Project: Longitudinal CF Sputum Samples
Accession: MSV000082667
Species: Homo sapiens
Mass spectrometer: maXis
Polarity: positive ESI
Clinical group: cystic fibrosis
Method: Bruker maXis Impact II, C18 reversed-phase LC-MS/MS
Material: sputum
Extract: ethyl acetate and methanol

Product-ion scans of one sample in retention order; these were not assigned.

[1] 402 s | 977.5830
104.105 : 8.07, 184.075 : 10.69, 313.271 : 15.62, 314.278 : 6.27, 339.281 : 8.27, 436.287 : 10.22, 437.288 : 5.63, 453.124 : 4.90, 454.291 : 39.36, 455.296 : 17.97, 496.339 : 100.00, 497.342 : 27.42, 498.344 : 4.87, 518.321 : 21.17, 519.324 : 9.50, 520.324 : 4.82, 522.337 : 4.10

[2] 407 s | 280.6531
82.070 : 26.66, 95.083 : 27.54, 104.106 : 61.91, 112.988 : 25.17, 121.017 : 25.37, 124.998 : 39.14, 139.033 : 24.30, 139.146 : 24.30, 149.017 : 24.08, 167.020 : 21.72, 181.023 : 64.75, 184.071 : 100.00, 190.958 : 93.31, 192.964 : 27.95, 224.128 : 47.95, 240.099 : 77.00, 241.107 : 31.84, 258.048 : 26.25

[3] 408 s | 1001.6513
159.118 : 7.01, 184.074 : 75.44, 233.127 : 7.43, 282.208 : 6.87, 283.124 : 6.80, 339.281 : 21.61, 367.148 : 14.94, 480.318 : 11.90, 518.319 : 7.08, 522.353 : 100.00, 523.363 : 17.64, 544.335 : 24.37, 545.345 : 8.92, 624.392 : 6.45, 635.368 : 6.80, 786.426 : 7.93, 847.359 : 6.52, 934.979 : 6.66

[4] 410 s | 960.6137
339.289 : 32.69, 340.293 : 6.68, 462.298 : 19.23, 463.303 : 4.50, 480.307 : 100.00, 481.312 : 27.91, 482.314 : 5.91, 482.358 : 21.17, 483.363 : 6.69

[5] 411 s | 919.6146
104.105 : 10.75, 184.074 : 8.50, 339.290 : 58.25, 340.293 : 20.12, 341.294 : 7.73, 397.268 : 15.72, 419.256 : 6.86, 422.308 : 21.00, 438.293 : 14.18, 440.310 : 87.50, 441.317 : 13.62, 462.298 : 24.43, 480.306 : 100.00, 481.308 : 33.59, 482.360 : 35.84, 483.364 : 11.83, 504.346 : 10.70, 544.330 : 7.07

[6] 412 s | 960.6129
339.289 : 34.89, 340.293 : 7.14, 438.298 : 4.71, 462.294 : 26.20, 463.302 : 7.34, 480.308 : 100.00, 481.311 : 29.25, 482.359 : 56.01, 483.363 : 15.86, 522.354 : 31.35, 523.358 : 8.09

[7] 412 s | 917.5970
104.106 : 4.32, 266.283 : 4.53, 339.289 : 41.70, 340.292 : 8.21, 419.254 : 7.34, 438.296 : 49.68, 439.302 : 15.22, 462.296 : 23.52, 463.300 : 5.07, 480.308 : 100.00, 481.311 : 25.42, 482.359 : 36.84, 483.361 : 5.87

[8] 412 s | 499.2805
104.104 : 20.19, 120.963 : 8.06, 184.073 : 49.56, 313.277 : 10.17, 339.290 : 15.03, 361.274 : 12.39, 362.270 : 8.22, 364.971 : 8.59, 441.236 : 14.28, 451.205 : 14.97, 459.247 : 100.00, 472.312 : 7.59, 475.212 : 21.19, 476.224 : 15.66, 477.774 : 9.12, 482.365 : 9.38, 493.228 : 7.86, 496.342 : 24.99

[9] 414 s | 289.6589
104.113 : 16.71, 112.988 : 18.99, 124.996 : 18.63, 130.998 : 13.15, 134.027 : 13.98, 167.019 : 23.84, 184.071 : 100.00, 190.964 : 19.63, 192.955 : 16.26, 210.960 : 15.06, 216.975 : 25.76, 228.978 : 36.89, 232.965 : 13.06, 240.028 : 14.61, 240.095 : 21.92, 240.952 : 13.24, 252.958 : 14.43, 256.004 : 38.26

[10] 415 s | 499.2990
104.104 : 14.79, 117.069 : 9.39, 134.992 : 7.89, 184.073 : 57.13, 266.280 : 20.73, 313.273 : 10.54, 334.945 : 11.69, 361.273 : 10.63, 400.227 : 7.79, 433.222 : 10.45, 442.302 : 10.01, 443.252 : 100.00, 451.229 : 8.86, 459.246 : 23.65, 471.792 : 9.03, 477.771 : 7.89, 496.342 : 18.60, 497.341 : 7.89

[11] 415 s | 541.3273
104.108 : 13.94, 105.110 : 9.15, 184.072 : 7.78, 187.149 : 5.02, 280.200 : 5.80, 284.296 : 12.26, 319.095 : 6.22, 341.302 : 5.80, 361.110 : 5.14, 367.310 : 5.68, 424.295 : 5.14, 438.310 : 5.74, 475.208 : 14.71, 476.236 : 5.62, 477.199 : 5.86, 477.230 : 6.22, 485.265 : 100.00, 485.755 : 5.20

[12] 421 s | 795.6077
184.072 : 100.00, 185.076 : 7.29, 352.282 : 4.26, 606.555 : 16.71, 607.555 : 10.82, 608.562 : 4.12, 795.604 : 11.08

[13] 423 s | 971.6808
104.104 : 10.88, 365.302 : 9.30, 464.313 : 15.48, 506.358 : 26.59, 507.364 : 10.91, 508.277 : 17.16, 508.371 : 100.00, 509.370 : 19.42, 510.352 : 22.45, 511.358 : 8.76, 548.370 : 4.35

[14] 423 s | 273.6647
84.078 : 11.34, 136.928 : 45.26, 147.116 : 9.30, 151.004 : 10.50, 154.938 : 17.38, 159.093 : 9.01, 172.950 : 15.99, 180.960 : 10.50, 190.122 : 11.99, 190.960 : 100.00, 192.956 : 9.30, 194.950 : 10.88, 198.963 : 10.41, 210.966 : 12.92, 215.985 : 12.55, 220.099 : 9.39, 228.977 : 10.22, 230.993 : 10.78

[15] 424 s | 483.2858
104.106 : 16.58, 145.997 : 9.39, 176.992 : 20.56, 184.077 : 5.58, 191.968 : 5.69, 214.138 : 6.90, 235.132 : 6.08, 310.311 : 9.56, 313.273 : 11.77, 339.288 : 37.67, 340.294 : 21.26, 341.297 : 7.18, 425.236 : 8.40, 443.252 : 100.00, 444.255 : 8.51, 459.208 : 7.73, 465.313 : 6.24, 477.223 : 12.65

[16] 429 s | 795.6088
184.072 : 100.00, 185.077 : 4.74, 605.544 : 5.34, 606.550 : 18.77, 607.557 : 15.10

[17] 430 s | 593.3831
118.083 : 29.22, 129.098 : 38.28, 147.111 : 34.35, 172.067 : 29.22, 183.110 : 29.69, 200.134 : 51.03, 228.128 : 58.45, 260.199 : 34.11, 268.224 : 95.36, 285.155 : 42.24, 319.140 : 41.06, 382.264 : 90.48, 450.331 : 46.41, 459.771 : 43.63, 467.356 : 40.60, 544.341 : 100.00, 545.351 : 29.00, 584.369 : 29.47

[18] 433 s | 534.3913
104.105 : 71.78, 105.108 : 5.57, 124.997 : 10.85, 184.073 : 100.00, 240.100 : 4.68, 534.392 : 51.95

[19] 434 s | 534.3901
104.105 : 66.02, 125.001 : 30.66, 149.150 : 5.73, 179.113 : 4.43, 181.028 : 7.17, 184.072 : 100.00, 185.076 : 7.07, 191.212 : 4.13, 240.091 : 7.51, 283.254 : 4.23, 293.100 : 4.33, 303.061 : 4.28, 391.323 : 7.22, 395.350 : 4.73, 410.770 : 6.62, 473.245 : 11.99, 532.382 : 17.82, 534.396 : 50.93

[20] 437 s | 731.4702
184.071 : 100.00, 200.138 : 9.24, 268.228 : 24.65, 307.293 : 6.90, 313.275 : 4.92, 337.277 : 14.25, 338.276 : 10.93, 339.289 : 47.39, 340.291 : 14.25, 382.273 : 27.93, 383.266 : 6.81, 392.287 : 6.67, 450.327 : 4.58, 467.358 : 8.36, 468.363 : 5.02, 588.535 : 4.42, 589.553 : 8.88

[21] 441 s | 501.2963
341.301 : 20.39, 443.255 : 11.96, 461.262 : 100.00, 462.262 : 8.02, 477.228 : 6.47, 495.238 : 4.19

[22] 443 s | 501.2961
145.999 : 6.68, 341.306 : 9.63, 359.207 : 8.48, 361.273 : 15.50, 362.282 : 5.08, 443.253 : 16.20, 461.263 : 100.00, 461.328 : 4.20, 462.262 : 9.20, 477.228 : 6.19

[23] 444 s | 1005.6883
184.069 : 6.43, 341.297 : 4.23, 482.325 : 17.77, 524.370 : 100.00, 524.441 : 5.54, 525.374 : 24.60, 546.354 : 5.73

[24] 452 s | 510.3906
86.096 : 11.02, 104.105 : 71.78, 109.099 : 5.41, 124.998 : 32.23, 184.072 : 100.00, 341.304 : 25.56, 367.322 : 6.76, 510.392 : 52.29

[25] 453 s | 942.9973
204.085 : 25.29, 274.090 : 23.28, 292.103 : 45.87, 366.139 : 100.00, 367.139 : 11.98, 480.309 : 11.49, 519.495 : 11.88, 520.504 : 15.52, 569.227 : 22.31, 570.210 : 13.99, 572.382 : 12.35, 657.237 : 45.68, 658.230 : 18.10, 727.719 : 12.16, 731.264 : 16.56, 766.903 : 13.22, 844.606 : 24.13, 845.603 : 14.84

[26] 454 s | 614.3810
138.053 : 65.77, 144.066 : 13.02, 168.065 : 87.79, 186.077 : 33.40, 204.089 : 39.48, 252.268 : 20.87, 264.266 : 100.00, 265.269 : 16.44, 282.276 : 15.77, 363.092 : 9.35, 366.145 : 26.22, 472.241 : 8.60, 490.499 : 13.94, 503.502 : 13.35, 520.507 : 49.17, 521.512 : 26.37, 526.264 : 9.18, 597.461 : 12.52

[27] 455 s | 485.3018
176.989 : 10.46, 195.006 : 8.32, 310.315 : 4.26, 312.182 : 4.76, 312.324 : 4.11, 341.304 : 12.67, 342.307 : 4.20, 352.664 : 4.70, 364.970 : 4.79, 365.304 : 8.47, 427.269 : 4.23, 445.267 : 100.00, 446.268 : 6.23, 461.230 : 5.29, 479.259 : 4.03

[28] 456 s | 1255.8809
184.071 : 22.40, 466.329 : 100.00, 467.337 : 22.35, 468.337 : 9.15, 508.378 : 6.92, 510.388 : 7.37, 603.550 : 9.64, 605.546 : 41.60, 606.550 : 21.31, 657.227 : 6.08, 786.590 : 16.76, 787.602 : 6.38, 788.618 : 19.29, 789.618 : 14.20, 790.557 : 21.31, 791.568 : 14.64, 794.616 : 6.18, 1255.875 : 8.85

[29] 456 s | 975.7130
146.975 : 6.17, 204.081 : 5.65, 264.266 : 5.53, 466.338 : 10.55, 468.347 : 5.65, 508.376 : 100.00, 509.375 : 31.18, 510.291 : 28.81, 510.391 : 80.71, 511.387 : 17.41, 515.262 : 6.51, 530.356 : 8.36, 532.271 : 5.82, 615.805 : 5.47, 630.606 : 10.03, 865.389 : 5.76, 954.708 : 6.17, 973.610 : 5.53

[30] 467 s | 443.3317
133.017 : 6.16, 133.095 : 6.34, 135.082 : 6.25, 164.099 : 5.83, 165.087 : 11.15, 176.079 : 6.34, 184.079 : 10.81, 191.174 : 8.87, 195.114 : 9.46, 199.025 : 7.26, 217.117 : 5.74, 219.098 : 6.25, 233.145 : 5.74, 235.206 : 6.67, 366.331 : 7.52, 373.262 : 6.25, 417.158 : 6.25, 443.331 : 100.00

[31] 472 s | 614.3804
126.055 : 7.97, 138.053 : 100.00, 139.056 : 12.76, 168.065 : 54.39, 186.075 : 22.74, 204.085 : 45.53, 205.089 : 6.35, 252.268 : 9.33, 264.266 : 99.61, 265.270 : 26.81, 282.280 : 9.95, 366.137 : 19.31, 490.496 : 6.74, 502.497 : 25.56, 503.500 : 8.53, 504.508 : 7.26, 520.506 : 56.20, 521.510 : 18.96

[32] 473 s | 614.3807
126.053 : 9.09, 138.053 : 100.00, 139.055 : 8.95, 168.064 : 56.35, 169.065 : 6.98, 186.074 : 35.40, 204.086 : 47.05, 205.089 : 7.04, 252.265 : 10.52, 264.267 : 79.25, 265.270 : 25.88, 282.281 : 15.88, 366.139 : 24.44, 502.495 : 22.50, 503.495 : 9.09, 504.508 : 7.00, 520.511 : 59.72, 521.506 : 20.31

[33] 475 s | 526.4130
97.098 : 6.56, 102.087 : 6.85, 111.112 : 6.49, 124.119 : 6.21, 125.071 : 6.70, 170.088 : 6.56, 184.074 : 15.32, 185.080 : 8.40, 224.152 : 6.07, 255.231 : 33.11, 256.233 : 13.27, 257.194 : 7.20, 283.264 : 6.56, 312.291 : 100.00, 313.292 : 9.03, 341.303 : 47.41, 350.108 : 7.76, 354.297 : 8.47

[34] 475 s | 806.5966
135.115 : 6.92, 146.981 : 10.07, 164.988 : 4.86, 184.071 : 100.00, 185.073 : 10.30, 337.272 : 8.80, 361.276 : 19.69, 362.276 : 7.62, 365.313 : 4.11, 389.299 : 5.81, 605.547 : 9.42, 606.551 : 5.01, 625.508 : 4.99, 667.604 : 5.56, 751.504 : 4.64

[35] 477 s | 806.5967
95.087 : 5.12, 146.980 : 12.85, 161.129 : 6.05, 184.073 : 100.00, 185.076 : 7.32, 337.274 : 13.95, 361.273 : 12.19, 362.277 : 4.75, 363.287 : 6.44, 605.548 : 7.17, 749.502 : 5.41

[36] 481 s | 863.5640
175.157 : 4.41, 184.072 : 37.62, 264.264 : 5.57, 283.299 : 4.67, 357.222 : 4.97, 387.290 : 6.18, 389.300 : 5.44, 507.270 : 87.79, 508.273 : 40.26, 509.268 : 9.67, 520.501 : 12.01, 522.510 : 5.05, 599.504 : 11.44, 602.673 : 4.88, 603.536 : 100.00, 604.533 : 38.57, 605.546 : 61.72, 606.549 : 23.67

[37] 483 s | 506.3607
84.075 : 8.60, 118.081 : 8.52, 123.090 : 7.20, 155.016 : 7.36, 165.063 : 10.01, 174.096 : 8.03, 189.162 : 8.19, 263.044 : 43.09, 276.161 : 7.45, 319.109 : 44.26, 320.103 : 14.15, 334.346 : 43.43, 375.170 : 100.00, 376.177 : 30.10, 377.175 : 8.94, 431.238 : 24.49, 432.239 : 8.11, 487.289 : 12.99

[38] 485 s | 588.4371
86.093 : 9.00, 87.040 : 9.00, 104.104 : 45.29, 105.109 : 10.86, 124.998 : 13.24, 125.135 : 10.06, 135.073 : 8.39, 184.072 : 100.00, 184.149 : 11.91, 185.077 : 8.83, 237.188 : 9.09, 242.111 : 8.21, 264.263 : 8.39, 293.022 : 7.42, 372.165 : 7.77, 378.279 : 7.59, 509.303 : 9.80, 588.438 : 91.36

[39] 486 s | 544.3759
98.985 : 6.73, 110.121 : 8.28, 175.146 : 5.66, 212.093 : 6.26, 215.128 : 6.38, 239.238 : 5.90, 263.042 : 16.09, 319.111 : 40.77, 372.367 : 25.56, 375.170 : 100.00, 376.176 : 16.98, 389.250 : 5.66, 390.377 : 14.84, 431.233 : 48.14, 487.294 : 12.46, 487.373 : 5.78, 523.524 : 6.02, 544.372 : 12.10

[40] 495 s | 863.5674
85.101 : 4.71, 143.134 : 5.00, 184.072 : 39.31, 204.089 : 4.71, 264.265 : 9.85, 490.494 : 4.26, 520.465 : 4.89, 599.499 : 7.61, 603.532 : 100.00, 604.538 : 37.13, 605.546 : 41.50, 606.559 : 10.22, 607.546 : 5.81, 831.874 : 4.56

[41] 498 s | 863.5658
184.072 : 40.82, 185.077 : 8.96, 207.995 : 8.33, 249.252 : 5.69, 264.269 : 5.06, 271.120 : 4.79, 314.272 : 4.21, 321.161 : 4.61, 404.255 : 4.30, 485.296 : 4.53, 600.505 : 7.21, 603.534 : 100.00, 604.539 : 45.48, 605.545 : 47.41, 606.555 : 15.72, 627.536 : 5.06, 859.729 : 6.81, 861.517 : 5.24

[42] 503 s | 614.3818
98.045 : 9.86, 138.054 : 100.00, 168.064 : 51.27, 169.067 : 14.87, 181.085 : 10.68, 186.074 : 34.79, 204.090 : 22.71, 252.266 : 13.38, 264.269 : 37.23, 265.275 : 9.46, 282.277 : 50.93, 283.114 : 13.65, 366.135 : 26.56, 502.497 : 15.61, 503.489 : 10.14, 520.510 : 47.09, 521.508 : 37.65, 612.408 : 37.57

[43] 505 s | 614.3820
126.055 : 21.83, 138.052 : 100.00, 144.065 : 12.49, 168.066 : 46.24, 186.075 : 51.56, 204.085 : 47.73, 264.266 : 68.02, 265.268 : 24.15, 282.281 : 28.98, 283.117 : 12.35, 353.262 : 10.31, 366.136 : 29.83, 397.248 : 9.55, 503.497 : 9.75, 504.502 : 10.25, 520.503 : 67.87, 521.515 : 24.56, 612.407 : 17.90

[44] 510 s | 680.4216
184.072 : 46.40, 184.189 : 2.14, 185.075 : 3.62, 211.130 : 2.21, 242.137 : 2.32, 379.238 : 2.12, 401.233 : 2.55, 495.254 : 2.23, 496.290 : 3.17, 530.311 : 2.30, 538.522 : 3.55, 539.516 : 3.62, 551.330 : 3.53, 552.329 : 2.37, 607.382 : 7.10, 678.415 : 2.50, 678.461 : 2.14, 680.422 : 100.00

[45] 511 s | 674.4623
162.087 : 11.66, 184.072 : 66.80, 219.172 : 16.99, 267.124 : 62.11, 268.125 : 17.36, 323.183 : 100.00, 324.185 : 14.54, 379.244 : 11.96, 415.176 : 25.88, 416.181 : 16.81, 433.183 : 34.06, 434.180 : 13.93, 471.236 : 33.57, 472.241 : 14.29, 489.246 : 9.81, 527.307 : 21.47, 528.304 : 15.53, 545.316 : 11.84

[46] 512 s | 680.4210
184.072 : 100.00, 185.072 : 4.35, 325.211 : 6.91, 439.200 : 6.35, 495.259 : 7.81, 551.326 : 8.62, 607.390 : 4.35, 678.461 : 8.71, 680.418 : 10.14

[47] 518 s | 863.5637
109.099 : 4.70, 148.076 : 6.41, 155.005 : 7.03, 175.147 : 7.75, 184.071 : 63.57, 185.073 : 5.59, 264.267 : 4.81, 267.268 : 5.03, 365.305 : 5.81, 502.400 : 4.87, 599.488 : 6.03, 600.511 : 5.86, 603.535 : 100.00, 604.534 : 29.93, 605.542 : 45.63, 607.548 : 6.58, 681.568 : 5.03, 860.677 : 4.76

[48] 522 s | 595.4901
86.109 : 8.19, 96.084 : 7.93, 104.105 : 100.00, 105.109 : 10.83, 106.116 : 9.64, 118.085 : 7.17, 124.998 : 14.33, 133.039 : 9.47, 184.073 : 87.30, 185.073 : 12.88, 323.176 : 7.85, 359.276 : 8.45, 372.298 : 9.56, 534.336 : 8.11, 591.467 : 11.35, 592.453 : 19.97, 593.452 : 7.51, 595.487 : 23.12

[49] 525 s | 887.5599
175.144 : 9.41, 184.072 : 78.03, 185.074 : 23.83, 203.177 : 13.12, 267.266 : 15.47, 283.017 : 21.47, 339.285 : 15.22, 341.304 : 47.27, 342.310 : 9.34, 533.430 : 7.49, 604.539 : 10.02, 625.516 : 37.82, 626.527 : 12.32, 627.531 : 100.00, 628.528 : 26.98, 629.548 : 59.08, 630.548 : 15.16, 884.740 : 12.74

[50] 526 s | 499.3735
107.046 : 7.79, 123.039 : 7.52, 145.101 : 7.17, 149.061 : 8.48, 153.059 : 6.90, 162.119 : 9.38, 163.109 : 14.89, 181.118 : 8.21, 190.122 : 58.64, 191.126 : 11.86, 195.071 : 7.31, 208.130 : 26.07, 218.119 : 12.48, 219.121 : 8.55, 236.129 : 100.00, 252.119 : 8.42, 254.136 : 47.66, 292.191 : 8.42

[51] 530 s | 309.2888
98.046 : 7.15, 111.048 : 7.23, 125.069 : 5.69, 127.086 : 12.84, 127.864 : 5.33, 131.085 : 6.42, 151.039 : 7.01, 186.094 : 4.23, 197.164 : 6.13, 209.157 : 4.75, 211.184 : 5.55, 214.157 : 6.20, 268.240 : 6.06, 309.288 : 100.00

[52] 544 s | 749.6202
184.072 : 100.00, 185.075 : 7.89, 361.273 : 14.23, 385.272 : 6.90, 605.546 : 21.92, 606.552 : 15.84

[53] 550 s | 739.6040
184.072 : 100.00, 185.075 : 5.73, 381.298 : 13.35, 382.299 : 4.76, 681.486 : 10.52, 682.478 : 5.29

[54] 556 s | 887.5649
104.104 : 5.72, 184.071 : 100.00, 185.073 : 10.63, 203.175 : 8.55, 269.226 : 6.47, 283.018 : 7.51, 341.309 : 7.37, 385.268 : 4.77, 603.540 : 5.43, 625.526 : 7.23, 627.531 : 37.35, 627.672 : 4.68, 628.537 : 15.39, 629.552 : 23.05, 630.560 : 6.00, 631.559 : 6.33, 884.732 : 6.90, 885.754 : 6.90

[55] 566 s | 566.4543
104.106 : 60.55, 105.108 : 7.50, 109.096 : 9.16, 134.027 : 6.59, 184.072 : 78.12, 281.293 : 30.05, 282.277 : 69.87, 283.280 : 20.06, 284.293 : 8.86, 299.304 : 15.14, 309.321 : 9.99, 310.312 : 100.00, 311.318 : 8.03, 327.341 : 22.49, 393.236 : 8.10, 509.336 : 7.27, 525.903 : 7.19, 566.454 : 68.26

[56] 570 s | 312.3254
100.074 : 5.93, 105.067 : 6.82, 116.103 : 5.26, 137.102 : 9.34, 142.123 : 5.71, 147.074 : 4.52, 175.113 : 6.23, 214.204 : 7.34, 228.235 : 10.08, 273.135 : 5.11, 285.301 : 4.60, 308.238 : 6.52, 312.327 : 100.00

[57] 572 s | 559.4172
111.118 : 8.18, 123.077 : 7.15, 123.113 : 7.52, 133.061 : 5.75, 177.087 : 100.00, 177.138 : 5.97, 178.087 : 13.94, 183.101 : 6.79, 193.119 : 32.08, 199.099 : 7.52, 221.111 : 7.75, 267.165 : 6.20, 281.169 : 8.26, 309.203 : 18.73, 311.284 : 6.93, 312.296 : 7.60, 325.247 : 6.12, 347.324 : 7.60

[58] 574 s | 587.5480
104.106 : 5.91, 175.134 : 4.48, 177.084 : 20.32, 177.114 : 5.26, 179.132 : 4.35, 184.071 : 4.74, 197.080 : 4.93, 215.177 : 5.58, 225.049 : 5.52, 229.089 : 4.93, 231.144 : 4.48, 249.141 : 4.03, 265.173 : 4.54, 281.171 : 4.74, 299.135 : 4.03, 399.336 : 4.42, 529.371 : 5.19, 587.548 : 100.00

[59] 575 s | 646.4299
137.121 : 7.06, 168.081 : 6.97, 224.094 : 8.26, 225.131 : 7.75, 234.158 : 6.28, 260.125 : 6.37, 280.153 : 7.83, 282.147 : 7.14, 284.122 : 7.14, 286.268 : 7.75, 296.080 : 6.54, 305.242 : 7.06, 422.180 : 10.93, 456.299 : 7.83, 534.298 : 11.10, 534.383 : 8.26, 586.406 : 14.37, 646.429 : 100.00

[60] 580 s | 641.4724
152.105 : 8.32, 190.160 : 10.40, 216.133 : 18.55, 234.147 : 20.21, 235.128 : 19.80, 243.069 : 8.07, 244.127 : 10.90, 253.140 : 22.63, 263.141 : 10.48, 280.153 : 100.00, 281.157 : 10.24, 298.162 : 52.25, 318.188 : 8.32, 340.175 : 8.40, 410.289 : 17.88, 411.276 : 10.40, 477.317 : 12.48, 639.444 : 10.15
